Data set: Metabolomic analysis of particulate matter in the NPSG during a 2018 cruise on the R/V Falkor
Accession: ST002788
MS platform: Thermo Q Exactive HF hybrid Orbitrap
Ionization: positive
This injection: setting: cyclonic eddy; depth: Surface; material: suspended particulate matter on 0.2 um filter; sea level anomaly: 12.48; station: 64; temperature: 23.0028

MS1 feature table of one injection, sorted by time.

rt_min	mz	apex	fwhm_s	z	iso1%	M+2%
12.28	126.091	4.2e4	23	-	-	-
12.28	230.175	3.8e4	5	-	-	-
12.30	94.546	2.2e5	11	-	-	-
12.30	75.056	2.0e5	206	-	-	-
12.30	102.092	1.2e5	580	-	-	-
12.30	165.114	6.2e4	208	-	-	-
12.30	131.082	6.1e4	125	-	-	-
12.30	87.056	6.0e4	85	-	-	-
12.30	84.056	5.5e4	21	-	-	-
12.30	278.212	4.9e4	68	-	-	-
12.30	119.069	4.3e4	27	-	-	-
12.31	422.238	4.9e4	30	-	-	-
12.31	183.113	4.7e4	18	-	-	-
12.31	148.106	4.7e4	23	-	-	-
12.31	279.159	4.5e4	23	-	-	-
12.31	172.116	4.4e4	26	-	-	-
12.31	188.092	4.1e4	5	-	-	-
12.31	107.049	3.8e4	7	-	-	-
12.33	223.096	4.1e4	17	-	-	-
12.34	195.974	9.2e4	147	-	-	-
12.34	270.012	6.8e4	190	-	-	-
12.34	376.196	5.3e4	39	-	-	-
12.34	404.228	4.1e4	17	-	-	-
12.34	358.222	3.7e4	6	-	-	-
12.36	91.055	2.3e5	537	-	-	-
12.36	167.107	1.9e5	515	-	-	-
12.36	165.091	1.7e5	420	-	-	-
12.36	233.915	1.3e5	313	-	-	-
12.36	308.170	1.2e5	196	-	-	-
12.36	227.091	4.5e4	6	-	-	-
12.36	221.117	4.2e4	25	-	-	-
12.37	231.983	2.2e5	168	-	-	-
12.37	235.913	1.2e5	278	-	-	-
12.37	151.148	6.0e4	193	-	-	-
12.37	142.123	4.8e4	15	-	-	-
12.37	127.112	4.1e4	28	-	-	-
12.39	102.022	9.2e4	195	-	-	-
12.39	128.954	7.2e4	93	-	-	-
12.39	173.993	5.8e4	153	-	-	-
12.39	140.067	4.4e4	43	-	-	-
